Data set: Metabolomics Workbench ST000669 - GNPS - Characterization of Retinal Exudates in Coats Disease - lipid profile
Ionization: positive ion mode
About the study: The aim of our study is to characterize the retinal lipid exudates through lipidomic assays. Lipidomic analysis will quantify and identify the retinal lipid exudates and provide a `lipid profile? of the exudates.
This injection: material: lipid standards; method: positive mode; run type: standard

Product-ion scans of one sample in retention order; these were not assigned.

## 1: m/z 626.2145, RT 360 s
mz  int
207.032  106
223.064  209
281.051  1000
297.083  439
299.062  104
313.114  118
341.017  142
355.069  179
369.122  191
429.089  228
445.119  169
519.137  365
609.190  84
626.214  664

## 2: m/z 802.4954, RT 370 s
mz  int
223.980  27
394.288  16
445.203  311
463.219  48
532.233  356
579.526  24
715.455  741
802.491  1000

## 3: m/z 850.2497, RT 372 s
mz  int
267.000  41
281.051  84
297.081  37
341.016  97
355.069  415
371.102  276
429.087  157
445.120  177
503.108  51
519.138  42
789.494  61
790.496  589
815.212  141
850.247  1000

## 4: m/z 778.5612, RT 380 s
mz  int
184.071  35
185.077  26
480.796  35
530.282  34
579.534  1000
718.020  82
719.608  36
720.601  130
739.581  49
740.556  25
747.558  271
748.062  37
748.556  52
778.551  601

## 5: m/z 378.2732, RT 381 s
mz  int
150.028  26
162.948  265
184.072  31
222.023  55
240.046  82
256.964  85
257.969  364
259.161  34
264.264  127
274.967  62
275.967  144
361.214  40
369.271  313
378.274  1000

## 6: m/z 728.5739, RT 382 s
mz  int
184.074  460
516.526  22
534.522  44
556.506  263
557.516  29
680.498  429
699.048  29
699.573  60
717.590  1000
718.584  71
728.575  529

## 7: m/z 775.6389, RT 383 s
mz  int
184.073  300
717.590  1000
775.640  104

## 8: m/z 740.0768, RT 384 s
mz  int
146.982  32
516.515  26
556.505  753
557.509  259
680.497  1000
681.500  467
740.075  135

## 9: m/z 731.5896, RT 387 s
mz  int
540.531  113
556.505  161
664.522  292
680.502  261
722.595  25
723.599  1000
724.600  51
731.588  414

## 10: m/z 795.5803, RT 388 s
mz  int
262.051  23
579.534  1000
778.555  151
795.576  154

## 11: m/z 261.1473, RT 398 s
mz  int
54.990  48
71.950  92
98.977  1000
99.977  157
140.000  181
141.002  91
158.995  300
159.030  66
160.001  148
160.012  153
160.040  122
177.009  64
200.021  51
201.025  69

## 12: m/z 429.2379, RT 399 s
mz  int
59.064  32
162.952  86
180.958  56
264.260  51
309.044  55
369.270  246
369.763  170
369.776  73
378.273  565
378.772  606
383.329  81
429.235  1000

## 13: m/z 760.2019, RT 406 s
mz  int
223.066  69
267.002  40
281.053  141
297.082  56
299.064  29
341.022  30
355.068  318
371.102  359
415.036  30
429.090  140
445.119  64
549.032  29
653.115  40
760.199  1000

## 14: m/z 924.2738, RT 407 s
mz  int
267.003  34
281.053  62
297.080  21
341.018  91
355.069  223
371.102  322
415.033  25
429.091  214
445.122  170
503.119  24
519.145  14
889.232  204
889.274  15
924.271  1000

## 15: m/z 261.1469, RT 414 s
mz  int
54.987  86
98.975  1000
99.979  276
139.999  307
141.004  199
141.038  77
142.034  109
158.995  232
159.032  170
160.000  253
160.036  390
177.000  43
201.062  69
201.072  161

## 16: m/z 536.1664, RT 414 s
mz  int
147.066  115
149.046  24
207.035  21
221.082  54
223.062  30
265.022  40
281.051  892
299.061  90
326.966  136
341.018  116
415.036  230
503.108  323
519.139  248
536.165  1000

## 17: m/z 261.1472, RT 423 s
mz  int
98.976  1000
99.978  266
116.990  29
140.002  226
140.010  31
141.008  105
142.034  100
158.997  280
159.032  215
160.001  264
160.037  135
177.003  35
200.951  76
201.025  94

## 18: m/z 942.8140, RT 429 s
mz  int
264.269  115
516.515  72
534.524  1000
552.533  533

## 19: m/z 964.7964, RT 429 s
mz  int
413.265  191
574.516  1000
964.788  446

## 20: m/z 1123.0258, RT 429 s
mz  int
552.508  38
558.544  40
571.509  148
574.498  24
575.521  34
672.483  21
732.489  22
847.277  1000
847.776  237
1093.178  20
1123.039  299

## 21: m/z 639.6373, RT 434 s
mz  int
88.114  545
264.270  78
282.282  12
516.498  13
516.520  11
534.522  212
552.537  85
639.638  1000

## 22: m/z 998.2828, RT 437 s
mz  int
221.085  17
281.053  53
297.082  18
341.018  59
355.071  188
371.100  217
429.089  148
445.120  138
503.107  80
579.513  25
725.157  20
938.445  18
963.242  105
998.284  1000

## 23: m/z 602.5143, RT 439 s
mz  int
88.113  875
212.117  215
585.446  44
602.510  1000

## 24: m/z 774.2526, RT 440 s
mz  int
223.064  45
266.998  75
281.053  96
297.083  66
341.017  151
355.071  419
371.101  498
429.088  168
445.119  271
503.118  30
517.161  25
519.142  25
579.536  94
774.253  1000

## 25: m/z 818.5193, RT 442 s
mz  int
445.203  54
488.242  28
715.454  175
758.496  1000
776.508  70
818.518  362

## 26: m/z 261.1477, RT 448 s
mz  int
98.975  1000
99.978  147
140.000  116
141.041  58
159.002  247
159.031  93
160.000  434
160.036  124
201.020  70
201.062  209
220.057  145

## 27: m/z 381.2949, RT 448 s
mz  int
172.943  33
260.961  235
278.959  21
339.972  23
381.296  1000

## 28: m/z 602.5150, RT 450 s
mz  int
88.112  625
212.114  137
212.135  37
602.520  1000

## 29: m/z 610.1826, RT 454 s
mz  int
73.048  14
147.065  23
221.084  106
266.999  98
281.051  109
285.008  14
326.966  24
355.070  567
371.100  15
400.983  62
415.036  43
489.060  23
577.129  28
610.183  1000

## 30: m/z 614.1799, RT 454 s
mz  int
221.083  29
223.080  48
267.000  45
268.997  49
282.054  37
284.045  37
355.069  47
356.074  46
357.067  196
358.067  85
359.067  102
404.976  35
579.373  26
614.180  1000

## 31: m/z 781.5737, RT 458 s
mz  int
118.122  21
433.269  16
492.298  10
492.344  169
511.326  17
579.533  39
595.227  12
646.448  62
654.272  14
721.482  13
741.495  17
762.590  12
763.569  15
781.576  1000

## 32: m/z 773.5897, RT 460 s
mz  int
111.091  34
146.980  25
184.073  205
492.347  50
579.520  27
601.514  117
725.510  175
762.600  1000
763.588  39
773.587  212

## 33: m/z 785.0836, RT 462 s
mz  int
146.982  214
455.252  42
579.534  324
580.537  119
601.515  725
602.520  244
725.506  1000
726.511  399
785.086  519

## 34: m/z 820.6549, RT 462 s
mz  int
184.073  154
762.597  1000
820.652  199

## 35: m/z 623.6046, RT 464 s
mz  int
59.064  1000
233.078  688
301.142  142
413.268  167
565.566  292

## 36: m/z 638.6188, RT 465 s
mz  int
59.063  240
88.112  46
562.546  74
621.520  52
638.611  1000

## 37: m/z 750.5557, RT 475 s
mz  int
88.112  101
607.574  16
608.565  13
609.572  120
750.557  1000

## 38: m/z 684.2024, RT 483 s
mz  int
147.065  20
207.031  35
221.084  78
266.999  34
281.050  48
295.102  21
341.018  260
355.069  191
359.027  27
400.984  33
429.088  424
475.004  14
489.055  18
684.198  1000

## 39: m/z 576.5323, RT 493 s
mz  int
87.055  12
89.062  12
133.087  29
209.124  27
277.226  21
447.266  53
479.386  41
559.378  104
559.394  194
576.528  1000

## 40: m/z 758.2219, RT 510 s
mz  int
147.065  22
207.032  17
221.084  50
266.999  11
281.051  219
295.103  13
299.062  26
326.966  21
341.018  105
355.070  79
415.037  78
429.088  127
503.107  190
758.219  1000

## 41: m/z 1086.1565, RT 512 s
mz  int
221.084  34
475.021  28
668.946  33
742.961  46
742.986  52
788.886  31
802.934  42
876.958  134
891.004  71
965.028  378
1053.042  75
1053.098  496
1069.130  412
1086.157  1000

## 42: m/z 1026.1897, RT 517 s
mz  int
221.084  37
534.972  17
594.937  25
608.991  27
668.961  17
683.009  30
728.922  48
742.975  69
816.993  125
831.042  49
905.065  268
993.134  330
1009.161  108
1026.188  1000

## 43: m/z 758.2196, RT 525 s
mz  int
147.065  16
207.032  13
221.084  36
266.999  8
281.051  171
295.103  10
299.062  20
326.966  15
341.018  72
355.070  56
415.036  58
429.089  92
503.107  140
758.220  1000

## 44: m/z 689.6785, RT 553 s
mz  int
360.347  32
361.335  6
361.353  49
362.348  68
362.365  36
640.598  65
640.626  97
642.604  14
642.631  246
672.555  17
689.677  1000

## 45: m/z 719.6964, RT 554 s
mz  int
59.062  240
60.067  35
95.087  19
184.074  28
185.078  20
281.292  19
360.355  22
361.340  16
641.627  178
642.613  22
642.652  73
684.638  75
702.525  30
719.694  1000

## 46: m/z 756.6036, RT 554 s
mz  int
337.241  217
355.254  45
397.291  21
416.306  15
636.533  8
696.584  393
714.595  17
756.606  1000

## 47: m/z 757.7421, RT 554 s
mz  int
100.112  146
337.242  373
338.245  257
355.252  81
356.251  38
397.293  39
398.293  36
416.310  35
696.588  156
697.086  52
697.589  1000
715.591  43
726.598  23
757.743  416

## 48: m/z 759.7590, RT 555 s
mz  int
101.117  24
102.128  1000
337.242  102
340.240  41
696.575  83
696.599  32
697.603  51
699.594  70
759.758  864

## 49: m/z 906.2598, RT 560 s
mz  int
207.033  17
221.085  65
266.999  15
281.052  77
295.104  27
341.019  92
355.071  236
400.986  13
415.039  25
429.090  331
503.108  36
651.146  13
889.232  25
906.257  1000

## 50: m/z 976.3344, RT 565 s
mz  int
88.113  271
680.623  34
812.579  39
854.595  22
856.571  51
856.600  19
911.474  25
914.489  11
916.386  11
916.553  11
916.575  22
916.611  17
929.515  11
976.336  1000

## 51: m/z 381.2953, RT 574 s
mz  int
88.112  49
103.130  79
218.944  115
260.955  162
320.944  140
381.296  1000

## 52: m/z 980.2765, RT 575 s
mz  int
207.032  17
221.085  66
281.051  140
295.103  32
299.061  20
341.018  70
355.071  163
369.121  22
415.037  44
429.089  237
503.107  203
963.250  41
963.725  15
980.273  1000

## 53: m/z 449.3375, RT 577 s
mz  int
59.063  1000
59.083  22
102.127  25
449.338  983

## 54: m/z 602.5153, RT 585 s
mz  int
88.112  1000
212.122  535
602.522  527

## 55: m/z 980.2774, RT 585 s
mz  int
207.031  9
221.084  36
281.052  81
295.103  16
299.062  10
341.019  38
355.070  100
369.121  11
415.037  22
429.089  138
503.108  115
963.251  20
963.732  19
980.277  1000

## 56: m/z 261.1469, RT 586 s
mz  int
98.975  1000
99.981  85
116.985  87
140.002  403
141.005  161
158.996  376
159.035  247
160.000  438
160.039  165
178.013  80
178.045  67
200.059  326
201.029  192
201.057  178

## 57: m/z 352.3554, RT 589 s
mz  int
86.098  41
88.114  29
133.085  44
335.200  23
335.299  139
352.360  1000

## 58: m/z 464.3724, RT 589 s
mz  int
74.098  581
149.018  60
165.044  95
171.140  64
207.030  177
326.985  44
327.039  44
343.014  319
464.366  1000

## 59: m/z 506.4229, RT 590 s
mz  int
88.115  177
88.122  39
102.126  296
116.145  1000
506.417  189

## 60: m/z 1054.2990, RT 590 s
mz  int
207.032  15
221.084  69
281.051  113
295.104  33
299.062  15
341.019  46
355.070  245
369.122  22
415.037  34
429.090  152
503.108  136
577.126  41
1037.271  53
1054.292  1000

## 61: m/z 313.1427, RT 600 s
mz  int
91.055  542
105.028  46
121.027  100
149.024  1000
205.088  401
271.937  374
294.929  78

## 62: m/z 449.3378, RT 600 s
mz  int
59.062  918
102.126  30
431.900  103
449.339  1000

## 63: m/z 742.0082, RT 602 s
mz  int
576.848  14
577.851  280
659.927  138
706.687  7
742.008  1000

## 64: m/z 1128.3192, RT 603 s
mz  int
207.032  14
221.084  59
281.052  75
295.103  33
341.019  42
355.070  185
369.122  21
415.037  22
429.089  207
503.108  78
577.127  26
651.141  16
1111.289  57
1128.311  1000

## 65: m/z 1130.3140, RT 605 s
mz  int
221.084  40
281.051  45
341.019  24
355.071  107
356.072  49
357.069  44
429.089  101
430.091  57
431.088  58
503.108  31
504.108  21
505.105  23
1113.289  55
1130.312  1000

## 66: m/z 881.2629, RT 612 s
mz  int
575.800  14
576.803  150
577.811  178
578.820  146
579.825  94
580.832  53
581.835  33
608.861  83
609.869  96
610.872  73
611.881  44
612.887  31
819.445  11
881.266  1000

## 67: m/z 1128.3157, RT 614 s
mz  int
207.032  7
221.084  35
281.051  46
295.103  18
341.019  26
355.070  126
369.122  12
415.037  12
429.089  131
503.108  46
577.127  14
651.146  8
1111.289  34
1128.315  1000

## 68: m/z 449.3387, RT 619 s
mz  int
59.062  775
59.087  70
102.129  41
449.343  1000

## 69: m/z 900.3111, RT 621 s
mz  int
594.841  13
595.851  237
596.857  222
597.860  96
598.841  7
610.871  13
611.881  149
612.883  126
613.889  29
900.307  1000

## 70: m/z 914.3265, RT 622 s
mz  int
608.858  27
609.865  335
610.872  297
611.878  216
612.885  124
613.892  92
614.893  13
914.326  1000

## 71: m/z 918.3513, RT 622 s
mz  int
611.921  31
612.885  234
613.889  1000
614.898  237
915.411  20
918.347  907

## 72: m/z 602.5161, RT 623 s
mz  int
88.112  1000
212.118  562
434.940  138
525.233  51
602.508  190
602.522  542

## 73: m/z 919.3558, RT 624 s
mz  int
612.886  92
613.889  709
614.892  961
615.900  134
916.409  23
919.348  1000

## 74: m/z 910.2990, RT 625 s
mz  int
604.836  14
605.841  165
606.848  247
607.852  219
608.861  165
609.868  143
610.873  116
611.882  66
612.886  42
613.888  13
907.393  15
910.301  1000

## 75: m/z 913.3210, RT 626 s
mz  int
607.854  34
608.861  349
609.867  385
610.874  327
611.879  221
612.886  137
613.890  58
913.318  1000

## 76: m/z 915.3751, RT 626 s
mz  int
609.867  110
610.872  971
611.879  1000
612.885  707
613.893  285
614.897  42

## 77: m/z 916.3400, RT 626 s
mz  int
610.874  131
611.878  850
612.884  799
613.891  428
614.896  54
913.402  21
916.334  1000

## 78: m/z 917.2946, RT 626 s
mz  int
611.879  202
612.883  1000
613.889  748
614.896  128
914.403  23

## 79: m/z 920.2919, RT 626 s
mz  int
612.883  38
613.892  365
614.895  867
615.898  1000
616.900  52

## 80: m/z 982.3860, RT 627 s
mz  int
88.114  185
89.117  24
281.061  14
291.233  7
429.104  17
922.279  63
923.245  13
923.293  171
923.323  151
924.307  104
924.356  19
965.734  65
982.388  1000

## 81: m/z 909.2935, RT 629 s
mz  int
603.817  8
604.834  107
605.839  153
606.848  139
607.853  131
608.857  110
609.865  90
610.873  69
611.878  45
612.889  19
613.888  9
909.292  1000

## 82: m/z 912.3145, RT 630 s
mz  int
606.846  19
607.853  216
608.859  247
609.865  218
610.870  174
611.878  124
612.884  70
613.890  30
912.311  1000

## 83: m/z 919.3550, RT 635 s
mz  int
612.885  42
613.890  477
614.893  746
615.898  62
919.347  1000

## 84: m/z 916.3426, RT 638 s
mz  int
610.870  37
611.877  452
612.885  396
613.888  158
614.895  17
916.337  1000

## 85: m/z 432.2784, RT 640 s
mz  int
88.112  126
89.057  42
89.076  21
119.088  24
133.086  206
271.182  74
350.186  63
354.222  21
371.896  108
371.953  86
415.226  91
415.262  342
415.327  68
432.277  1000

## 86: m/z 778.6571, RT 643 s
mz  int
193.018  51
221.048  184
237.042  83
461.286  55
473.321  50
473.335  157
491.336  113
507.328  72
725.604  93
731.581  73
743.622  1000
761.607  60
761.641  176
778.649  720

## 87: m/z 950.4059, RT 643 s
mz  int
612.879  21
613.890  224
614.891  23
644.940  35
645.945  498
646.948  28
950.404  1000

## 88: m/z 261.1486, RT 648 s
mz  int
98.976  1000
99.978  244
99.984  38
140.003  289
141.002  90
159.000  132
159.031  37
159.999  404
160.015  66
160.032  235
177.048  23
201.066  99
219.074  103

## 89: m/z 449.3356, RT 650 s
mz  int
59.062  1000
102.131  51
337.231  93
449.336  936

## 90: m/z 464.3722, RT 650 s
mz  int
74.096  1000
102.127  127
431.088  522
447.136  399

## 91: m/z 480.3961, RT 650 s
mz  int
88.112  1000
89.115  435
90.117  73
255.976  71
372.981  85
445.348  23
480.394  438
